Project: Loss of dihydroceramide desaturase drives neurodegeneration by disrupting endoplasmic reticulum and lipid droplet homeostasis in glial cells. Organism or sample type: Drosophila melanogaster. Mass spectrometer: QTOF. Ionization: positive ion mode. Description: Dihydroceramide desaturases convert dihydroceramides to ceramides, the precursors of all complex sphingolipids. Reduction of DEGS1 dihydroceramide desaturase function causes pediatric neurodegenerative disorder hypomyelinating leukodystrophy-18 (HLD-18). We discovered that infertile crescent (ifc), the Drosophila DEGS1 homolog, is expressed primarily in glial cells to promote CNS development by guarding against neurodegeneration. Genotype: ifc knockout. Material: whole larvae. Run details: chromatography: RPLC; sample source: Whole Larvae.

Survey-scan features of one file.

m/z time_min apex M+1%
568.458 14.75 1.5e3 48
494.566 14.75 1.4e3 48
103.956 14.75 1.4e3 -
739.513 14.75 7.2e3 101
940.505 14.75 2.3e3 54
512.429 14.75 2.2e3 33
813.484 14.75 2.0e3 -
956.482 14.75 1.7e3 -
810.479 14.76 8.9e3 -
888.494 14.76 7.2e3 47
859.639 14.76 3.9e3 -
853.473 14.76 2.2e3 71
1104.279 14.77 3.4e3 141
836.481 14.77 3.2e3 -
950.465 14.77 2.9e3 64
1456.034 14.77 2.8e3 90
850.489 14.77 2.3e3 -
872.470 14.77 2.2e3 72
851.492 14.77 2.1e3 64
729.023 14.77 2.1e3 -
761.008 14.77 1.8e3 -
882.477 14.77 1.7e3 62
928.483 14.78 5.0e3 48
1458.547 14.78 2.3e3 115
1185.771 14.78 2.1e3 94
1159.772 14.78 1.7e3 119
1146.267 14.78 1.6e3 123
817.499 14.78 1.4e3 -
1152.782 14.78 1.4e3 -
814.490 14.79 3.5e3 -
1140.282 14.79 3.5e3 151
1151.279 14.79 2.9e3 87
1469.544 14.79 2.2e3 98
1550.035 14.79 2.0e3 112
1513.034 14.79 1.8e3 124
1525.038 14.79 1.6e3 95
1550.538 14.79 1.5e3 147
1142.286 14.79 1.4e3 -
1434.053 14.80 5.9e3 93
798.513 14.80 2.3e3 71
1119.793 14.80 1.8e3 -
1119.293 14.80 4.5e3 -
1141.786 14.80 2.9e3 -
637.464 14.80 2.8e3 -
1148.271 14.80 2.4e3 121
1491.037 14.80 1.6e3 -
1125.272 14.80 1.5e3 95
1479.040 14.81 1.6e3 147
831.657 14.81 1.5e3 -
1514.540 14.81 1.5e3 -
749.512 14.82 5.9e3 82
1514.038 14.82 2.4e3 -
1511.534 14.82 1.9e3 79
1499.028 14.82 1.5e3 -
636.460 14.83 7.2e3 -
1522.038 14.83 2.4e3 97
98.984 14.83 1.5e3 -
1106.293 14.84 7.0e3 141
1114.279 14.84 3.2e3 127
384.747 14.84 2.4e3 -
1539.044 14.84 2.1e3 109
1533.533 14.84 2.1e3 -
125.000 14.84 1.7e3 -
1512.032 14.84 1.7e3 -
184.074 14.85 8.4e3 -
1561.025 14.85 1.8e3 95
1107.796 14.85 3.5e3 -
732.388 14.85 2.5e3 -
1108.298 14.85 2.0e3 -
1490.538 14.85 1.5e3 -
1521.533 14.85 1.5e3 149
1125.774 14.86 2.1e3 -
1533.032 14.86 2.0e3 82
1167.766 14.86 1.5e3 131
775.518 14.86 1.4e3 -
831.499 14.87 8.5e3 44
774.574 14.87 2.2e3 -
784.007 14.87 1.9e3 72
1141.285 14.88 4.1e3 -
1151.781 14.88 3.6e3 -
716.523 14.89 5.8e3 52
1216.757 14.89 1.5e3 -
951.467 14.89 1.4e3 -
836.481 14.90 2.2e3 -
1469.040 14.90 1.6e3 -
1498.025 14.90 1.4e3 -
783.505 14.90 2.0e3 -
815.494 14.90 1.8e3 -
1152.781 14.90 1.5e3 -
1185.270 14.90 1.4e3 104
284.230 14.91 2.5e3 -
694.529 14.91 2.1e3 -
366.373 14.91 1.9e3 -
838.500 14.92 3.8e3 34
798.948 14.92 3.4e3 79
690.506 14.92 1.8e3 -
761.010 14.92 1.7e3 -
760.494 14.93 4.7e3 51
483.405 14.93 4.3e3 34
872.470 14.93 2.3e3 -
851.491 14.93 2.1e3 52
853.474 14.93 1.9e3 -
283.227 14.94 8.4e3 -
860.644 14.94 2.1e3 -
756.538 14.94 1.9e3 -
882.478 14.94 1.8e3 -
837.498 14.95 8.4e3 -
810.481 14.95 6.8e3 52
367.336 14.95 1.4e3 -
888.494 14.95 6.1e3 52
987.783 14.95 2.3e3 66
956.482 14.95 1.6e3 -
512.430 14.96 2.5e3 39
764.520 14.96 2.4e3 -
517.386 14.96 2.3e3 44
1105.282 14.97 1.7e3 -
420.321 14.97 1.6e3 -
139.123 14.98 2.3e3 -
584.524 14.98 2.1e3 -
729.024 14.98 1.6e3 -
790.595 14.99 3.4e3 -
728.514 15.00 5.4e3 -
512.503 15.00 2.0e3 -
782.566 15.00 1.9e3 60
118.123 15.00 1.8e3 -
858.588 15.00 1.4e3 -
1435.978 15.00 1.4e3 78
757.489 15.00 1.4e3 -
940.511 15.01 3.0e3 -
123.085 15.01 1.6e3 -
742.479 15.02 7.7e3 45
873.484 15.02 3.2e3 49
1392.004 15.02 3.0e3 88
740.015 15.02 2.6e3 -
135.084 15.02 2.4e3 -
131.112 15.02 1.8e3 -
521.456 15.03 8.8e3 39
880.499 15.03 2.3e3 -
155.129 15.03 2.0e3 -
97.075 15.03 1.5e3 -
762.577 15.04 3.9e3 -
444.405 15.04 3.6e3 32
936.653 15.04 2.8e3 56
941.510 15.04 1.7e3 -
201.103 15.04 1.7e3 -
700.431 15.05 6.8e3 41
427.378 15.05 5.8e3 32
1345.924 15.05 2.4e3 66
528.499 15.05 2.3e3 34
1413.987 15.05 2.2e3 93
449.360 15.05 2.1e3 36
57.070 15.05 1.6e3 -
1496.999 15.05 1.5e3 98
740.518 15.05 8.9e3 -
763.594 15.05 7.7e3 48
706.440 15.05 7.1e3 40
879.496 15.05 5.0e3 -
749.579 15.05 3.5e3 68
1323.942 15.05 3.3e3 93
447.347 15.05 2.5e3 43
136.112 15.05 1.9e3 -
514.483 15.05 1.8e3 -
88.087 15.05 1.8e3 -
860.422 15.05 1.4e3 59
720.544 15.06 8.2e3 20
85.051 15.06 1.9e3 -
280.264 15.06 1.8e3 -
138.092 15.06 1.7e3 -
774.428 15.06 1.5e3 39
239.225 15.06 1.4e3 -
441.297 15.07 1.4e3 -
766.535 15.08 4.5e3 -
966.524 15.08 2.4e3 51
100.076 15.08 1.9e3 -
790.536 15.08 1.6e3 55
765.530 15.09 4.1e3 81
714.505 15.09 1.9e3 66
1461.988 15.09 1.6e3 80
863.512 15.10 6.3e3 40
914.510 15.10 4.2e3 49
987.783 15.10 2.3e3 66
1440.002 15.10 2.9e3 99
1109.269 15.10 1.4e3 98
1418.021 15.11 5.0e3 83
1487.540 15.11 2.1e3 65
862.497 15.11 1.6e3 -
976.480 15.11 1.5e3 65
700.489 15.11 1.4e3 -
840.505 15.12 2.5e3 59
824.528 15.12 1.8e3 -
876.504 15.12 1.7e3 71
1508.064 15.12 1.4e3 -
769.050 15.13 2.2e3 -
1153.801 15.13 1.8e3 -
1179.304 15.13 1.6e3 159
810.024 15.13 1.5e3 -
716.522 15.14 4.2e3 48
954.499 15.14 2.7e3 52
1144.306 15.14 2.5e3 -
775.528 15.14 2.4e3 64
